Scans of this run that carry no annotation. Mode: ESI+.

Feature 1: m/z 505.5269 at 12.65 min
above 50% of base peak:
270.3190
15-50%:
271.3231
4-15%:
200.2410 242.2879 503.3322
below 4%:
186.2243 201.2420 228.2687 243.2960

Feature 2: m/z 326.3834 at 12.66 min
above 50% of base peak:
326.3817
15-50%:
214.2552
4-15%:
100.1142 115.9675 117.9733 119.9549 148.9789 168.9098 198.2175 200.2354 201.2459 203.8940 210.8900 212.2377 215.2568 215.8922 217.8879 220.8661 228.8949 229.9018 234.2046 242.2889 243.8943 251.8210 261.9067 263.8921 270.3216 310.0477

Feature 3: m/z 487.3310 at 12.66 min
above 50% of base peak:
200.2401
15-50%:
201.2429 270.3204 487.3307
4-15%:
144.1766 228.2715 271.3219 298.3588 320.2384
below 4%:
63.9177 76.9268 100.1103 111.8877 130.1605 131.1602 141.1437 157.0432 159.0248 207.0396 228.7910 229.2693 244.0682 247.0429 256.2974 256.3192 273.2673 287.2931 356.0285

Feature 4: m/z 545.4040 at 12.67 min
above 50% of base peak:
200.2404
15-50%:
201.2431
4-15%:
270.3175
below 4%:
271.3221

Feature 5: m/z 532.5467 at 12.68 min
above 50% of base peak:
270.3195
15-50%:
200.2411 271.3212
4-15%:
186.2253 256.3036 298.3490
below 4%:
201.2473 228.2713 242.2893 272.3265 299.3477

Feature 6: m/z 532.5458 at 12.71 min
above 50% of base peak:
270.3192
15-50%:
200.2403 271.3223
4-15%:
201.2430 298.3508
below 4%:
144.1768 186.2235 272.3227 299.3507

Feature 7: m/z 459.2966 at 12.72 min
above 50% of base peak:
200.2404
4-15%:
116.1456 201.2466 270.3192 459.2929
below 4%:
186.2259 242.2917

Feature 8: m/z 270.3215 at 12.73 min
above 50% of base peak:
270.3203
15-50%:
186.2249
4-15%:
184.2087 187.2272
below 4%:
102.1291 158.1931

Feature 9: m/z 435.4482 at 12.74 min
above 50% of base peak:
200.2405
4-15%:
201.2442 270.3188
below 4%:
116.1440 271.3222

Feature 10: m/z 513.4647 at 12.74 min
above 50% of base peak:
200.2397
4-15%:
170.0118 201.2451 228.2746 242.2908 270.3176
below 4%:
89.0644 116.1472 128.1452 144.1848 145.0214 172.9662 187.0340 194.8481 196.0347 200.1444 202.2421 203.0259 215.0522 243.0905 243.2982 271.3325 272.3245 339.0277 352.8095 363.7923 377.8241 424.8289

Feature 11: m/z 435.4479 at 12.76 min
above 50% of base peak:
200.2404
15-50%:
201.2441
4-15%:
270.3179
below 4%:
116.1445 271.3235

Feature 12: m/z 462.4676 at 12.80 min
above 50% of base peak:
200.2399
15-50%:
201.2436
4-15%:
228.2694 270.3178
below 4%:
271.3193

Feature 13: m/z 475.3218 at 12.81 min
above 50% of base peak:
200.2402
15-50%:
201.2437
4-15%:
130.1593 242.2863 270.3181 473.3135
below 4%:
116.1443 202.2449 475.3193

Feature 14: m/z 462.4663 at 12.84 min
above 50% of base peak:
200.2399
15-50%:
201.2430
4-15%:
270.3173 271.3213
below 4%:
116.1460 202.2476 228.2720

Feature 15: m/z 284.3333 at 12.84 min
above 50% of base peak:
186.2225 284.3327
15-50%:
187.2252 200.2399 228.2767
4-15%:
85.1058 94.0353 100.0859 103.1315 115.9670 116.9702 128.1462 142.9768 172.2079 173.2116 174.1468 174.8716 185.8854 196.2068 210.8875 211.8831 228.8876 229.2768 230.8632 233.8981 234.9067 248.9093 251.9176

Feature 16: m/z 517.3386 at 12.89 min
above 50% of base peak:
200.2395 270.3170 517.3375
15-50%:
201.2441 242.2863 256.3022
4-15%:
116.1432 130.1642 172.2094 173.1287 174.1518 175.1527 186.2298 191.0810 202.2460 228.2761 243.2904 257.3045 284.3321 285.3203 298.3539 459.8115 460.8137 471.3158 489.4417 498.8531 514.7253 515.3723

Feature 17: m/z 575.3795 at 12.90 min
above 50% of base peak:
270.3179
15-50%:
200.2394 228.2702 229.2744 271.3195 575.3768
4-15%:
134.1126 201.2415 242.2891 256.3127 257.2978 270.2182 298.3539 299.3484 317.9391 399.2370 451.4064
below 4%:
105.0702 113.1288 158.1977 186.2221 211.7527 219.8706 228.7776 272.3309 276.0856 314.3040 482.8676

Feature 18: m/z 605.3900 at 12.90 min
above 50% of base peak:
270.3167
15-50%:
200.2393 271.3211 605.3931
4-15%:
102.1305 130.1572 131.1663 173.2166 201.2503 239.1418 242.2825 256.2983 257.3095 272.3281 298.3496 299.3696 300.3506 384.9653 437.2280 495.5381 569.7048 594.6578 603.4100

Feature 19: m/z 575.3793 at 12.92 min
above 50% of base peak:
200.2382 270.3167 271.3210 575.3798
15-50%:
228.2707
4-15%:
116.1493 156.0250 158.1876 187.0386 201.2418 229.2758 230.2108 242.2912 245.0706 256.2977 269.3137 269.3398 411.1602 450.5028 500.1370 505.3650 527.5118 529.3602 540.5943 573.4968
below 4%:
179.1821 266.9669 544.7618

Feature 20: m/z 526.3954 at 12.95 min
above 50% of base peak:
200.2406
15-50%:
270.3187
4-15%:
117.9616 130.1527 177.1152 184.2063 200.0168 201.2331 204.0401 205.1148 214.2618 242.2868 256.3055 272.0705 272.3296 327.1560 327.2064 358.3062 375.8464 385.8155 402.8110 404.8082 415.8203 437.3604 442.8334 459.8066 477.8204 478.8654

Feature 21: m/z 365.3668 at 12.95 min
above 50% of base peak:
200.2390
15-50%:
130.1586 201.2407
4-15%:
116.1208 116.1439 118.0739 172.2112 285.1991
below 4%:
65.9192 118.1236 126.0938 127.0308 133.8961 138.8940 144.1792 200.0646 200.2024 200.9315 207.1696 228.2814 270.3192 294.1472 320.0898

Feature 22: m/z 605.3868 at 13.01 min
above 50% of base peak:
270.3159 605.3898
15-50%:
130.1616 200.2385 271.3185 298.3449
4-15%:
186.2263 195.1910 201.2328 228.2657 229.2612 256.2968 257.3020 258.3011 270.7798 271.2543 299.3447 301.3600 371.1477 538.3448 567.0589 571.4173 602.4664 603.3938 603.4257 603.4670

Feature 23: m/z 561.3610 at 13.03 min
above 50% of base peak:
270.3154 561.3613
15-50%:
130.1625 200.2376 256.3053 272.3247 298.3470
4-15%:
109.9918 128.1397 131.1704 168.9909 172.2129 186.2261 218.1164 228.2718 233.1816 236.0861 243.0856 257.3084 269.1792 269.9135 271.3163 288.2142 299.3492 326.3792 341.9301 441.8648 559.4197

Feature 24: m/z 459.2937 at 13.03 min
above 50% of base peak:
200.2384
4-15%:
201.2417 270.3153 459.2956
below 4%:
116.1443 184.2096 242.2872 457.3150

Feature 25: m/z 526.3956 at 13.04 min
above 50% of base peak:
200.2388
15-50%:
201.2409 270.3131
4-15%:
88.0909 98.0752 128.1487 132.1146 133.0897 163.1506 177.1228 179.9087 186.2288 193.1909 202.2378 237.0583 242.2796 243.2312 245.1509 256.2948 257.2988 336.7962 341.2213 367.7928 385.8147 411.1470 441.8857 478.8233 495.8302

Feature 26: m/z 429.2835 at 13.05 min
above 50% of base peak:
429.2830
15-50%:
200.2384
4-15%:
144.1738 189.1234 200.2075 201.2395 214.9718 234.9694 270.3117 280.2750 298.2036 330.1822 381.2133 383.2730 408.9289 427.3386

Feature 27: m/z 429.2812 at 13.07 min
above 50% of base peak:
429.2843
15-50%:
200.2378
4-15%:
102.1316 130.1568 184.2132 200.1989 201.2353 202.2517 204.1473 213.1307 219.9783 228.2702 243.1503 245.1443 270.3281 341.8451 368.6543 382.9654 383.2260 383.2812 385.3497 411.9812 427.2828 427.3403

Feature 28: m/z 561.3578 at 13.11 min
above 50% of base peak:
561.3574
15-50%:
130.1621 200.2386 242.2901 256.2969 270.3150 271.3184 298.3478 299.3557
4-15%:
65.9528 144.1786 177.0430 179.2078 201.2437 214.2655 224.0327 228.2654 234.7589 284.3294 326.2205 397.0097 426.8265 437.8409 439.8563 477.8206 495.8406 532.4518 559.3921

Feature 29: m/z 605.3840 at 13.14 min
above 50% of base peak:
270.3146 605.3862
15-50%:
200.2363 271.3170
4-15%:
130.1565 131.1654 199.9258 200.0045 201.2349 240.0540 256.2995 257.2947 272.3264 273.0765 273.1422 298.3388 299.3641 393.4172 436.6724 471.3112 473.1427 603.4097
below 4%:
596.0410

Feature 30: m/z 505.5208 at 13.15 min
above 50% of base peak:
270.3153
15-50%:
200.2371 271.3196
4-15%:
201.2423 242.2823 503.3167
below 4%:
186.2226 228.2704 243.2886 272.3236

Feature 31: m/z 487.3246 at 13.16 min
above 50% of base peak:
200.2383 487.3225
15-50%:
201.2393 270.3138
4-15%:
144.1757 177.9430 228.2655 256.2911 271.3223
below 4%:
87.0841 114.9855 116.1429 128.9663 172.1991 176.8469 185.2284 186.2280 193.0575 197.2309 204.0075 207.0681 229.2781 283.9833 299.3363 314.3035 346.9753 350.2636 361.3618

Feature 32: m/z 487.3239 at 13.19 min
above 50% of base peak:
200.2372 487.3228
15-50%:
201.2406 270.3123
4-15%:
130.1604 144.1736 177.1190 228.2714 256.3026
below 4%:
47.0645 116.1464 134.9898 150.8165 165.0033 169.9292 184.2043 202.2465 212.2399 218.7703 241.1141 242.2978 271.3189 346.7861 355.3971 376.7227 417.7773 442.6566 485.3781

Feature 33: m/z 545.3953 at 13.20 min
above 50% of base peak:
200.2377
15-50%:
201.2405 270.3151
below 4%:
271.3182

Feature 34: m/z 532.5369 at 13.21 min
above 50% of base peak:
270.3145
15-50%:
271.3193
4-15%:
200.2359 201.2349 256.2991
below 4%:
186.2203 257.3038

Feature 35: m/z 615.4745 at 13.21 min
above 50% of base peak:
270.3151
15-50%:
271.3170
4-15%:
200.2383

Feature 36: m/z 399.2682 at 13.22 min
above 50% of base peak:
399.2679
4-15%:
93.0691 116.0513 128.1505 131.1649 136.0704 143.8559 149.0129 159.9661 182.0414 199.0632 200.2362 201.2364 203.0627 217.0476 242.0778 243.9525 252.9095 270.3155 277.1374 310.2912 329.0507 353.1257 355.2546 356.2628 359.2292 380.3228 397.1801

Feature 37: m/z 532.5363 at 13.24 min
above 50% of base peak:
270.3148
15-50%:
200.2370 271.3179
4-15%:
201.2390 272.3195 298.3421
below 4%:
186.2229 256.2991

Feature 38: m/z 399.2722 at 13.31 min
above 50% of base peak:
399.2716
15-50%:
111.0785 200.2366 209.8383 231.0763
4-15%:
98.9808 116.9875 130.1620 138.0959 150.9540 174.9889 193.1304 201.0127 201.2410 217.0518 225.1740 270.3151 296.2946 311.1936 329.2293 332.2224 374.8479 379.3156 380.1854 380.3198 397.0974 397.2876 397.4872

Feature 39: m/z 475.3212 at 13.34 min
above 50% of base peak:
200.2396
15-50%:
201.2421 473.3117
4-15%:
130.1586 242.2844
below 4%:
116.1421 243.2868 270.3214

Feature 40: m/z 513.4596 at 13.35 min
above 50% of base peak:
200.2393
15-50%:
201.2407
4-15%:
202.2445 228.2757 242.2906 270.3176 271.3168
below 4%:
53.0102 116.1401 119.0848 130.1595 170.9894 171.1841 172.2078 186.2401 188.9982 194.0931 203.0305 240.1600 243.2845 250.1281 359.1759 384.1930 456.8665

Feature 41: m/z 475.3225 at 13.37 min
above 50% of base peak:
200.2400
15-50%:
201.2431
4-15%:
130.1612 242.2858 473.3120
below 4%:
202.2445 243.2927

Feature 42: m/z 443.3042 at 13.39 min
above 50% of base peak:
200.2397 443.3003
15-50%:
201.2422
4-15%:
93.0724 102.1290 114.1316 116.1466 122.0275 130.1636 144.1801 192.1879 199.1082 234.1617 239.1460 243.2890 270.3165 286.2021 287.1107 297.1773 346.0287 403.4840 420.2610 441.2168
below 4%:
124.8922 172.9925 202.2466 268.3016 354.2786

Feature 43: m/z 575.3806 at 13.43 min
above 50% of base peak:
270.3191
15-50%:
200.2402 228.2717 242.2875 575.3818
4-15%:
90.9901 116.1473 130.1581 136.0609 144.1730 190.8211 199.0803 201.2398 229.2791 230.2876 243.2934 244.2389 268.3115 271.3241 298.3517 405.1710 441.3131 501.0740 559.3177
below 4%:
233.0074 273.1357 273.9247 299.3441

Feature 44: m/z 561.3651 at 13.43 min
above 50% of base peak:
561.3687
15-50%:
130.1555 200.2395 201.2449 270.3193 271.3227 298.3511 300.3040
4-15%:
158.1886 186.2265 198.0691 203.9137 214.2560 215.2649 229.2812 244.2389 256.2972 257.3074 268.2888 271.2139 284.3389 299.3548 300.3573 399.7874 459.8155 496.8293 515.3433 559.4064

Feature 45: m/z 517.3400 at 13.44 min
above 50% of base peak:
200.2404 270.3197 517.3399
15-50%:
172.2119 186.2220 201.2432 242.2862 256.3008 271.3203
4-15%:
100.1143 116.1450 130.1611 142.1227 171.1879 175.9698 202.0612 209.9581 221.0901 228.2754 229.2838 244.2260 256.2622 298.3513 326.3708 383.2837 471.3277 477.8431 515.3906

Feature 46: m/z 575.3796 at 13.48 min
above 50% of base peak:
270.3171
15-50%:
200.2406 228.2692 271.3223 575.3821
4-15%:
123.1188 229.2724 230.2717 249.3028 298.3520 299.3593
below 4%:
121.9240 130.1577 170.0659 201.2424 202.2478 203.2465 227.1843 228.8411 229.0818 242.2873 260.9543 269.3144 270.9839 271.2818 315.3294 347.1120 572.9368

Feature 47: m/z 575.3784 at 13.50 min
above 50% of base peak:
200.2379 228.2703 270.3176 575.3799
15-50%:
229.2737 271.3241
4-15%:
116.1467 144.1723 147.1374 152.0630 199.8738 200.1718 202.2329 203.8701 226.7527 242.2824 243.2910 244.0047 256.2932 270.2249 272.3202 273.3285 299.3484 430.7599 507.1411 511.1869 529.3584 549.0437

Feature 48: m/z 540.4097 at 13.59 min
above 50% of base peak:
200.2382
15-50%:
201.2405 270.3177
4-15%:
91.0576 104.8784 116.1441 131.1612 154.8993 200.0163 205.0830 228.2672 230.9888 256.3080 271.0505 271.0773 271.3177 284.2928 293.1689 342.0476 435.8434 439.8268 441.7852 442.8040 457.7916 459.8078 475.8329 498.8294 537.2563

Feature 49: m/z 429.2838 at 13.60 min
above 50% of base peak:
429.2857
15-50%:
200.2404
4-15%:
120.9858 121.9673 130.1547 140.0040 144.1769 152.9978 155.0156 186.2200 198.2297 201.2271 201.2496 204.1362 270.3158 283.9478 299.0935 317.7715 332.1757 343.2288 361.1443 365.2090 384.3948 393.2802 418.3486 427.1766

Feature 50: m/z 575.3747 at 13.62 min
above 50% of base peak:
270.3166 575.3730
15-50%:
200.2384 228.2701 271.3197 298.3469
4-15%:
86.1170 117.1446 144.1789 186.2226 187.2284 201.2420 214.0578 227.8097 229.2787 236.0250 242.2841 243.2933 256.2924 257.3052 284.1856 313.2805 314.2979 375.0792 375.2178 437.2016 529.3428 573.1003

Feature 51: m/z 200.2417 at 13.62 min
above 50% of base peak:
200.2393
15-50%:
116.1446
below 4%:
85.1013 114.1287 117.1480

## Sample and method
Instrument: maXis
Study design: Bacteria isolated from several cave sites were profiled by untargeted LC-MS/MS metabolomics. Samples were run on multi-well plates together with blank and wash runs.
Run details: run type: blank
Title: Cave Bacteria Metabolic Profiling
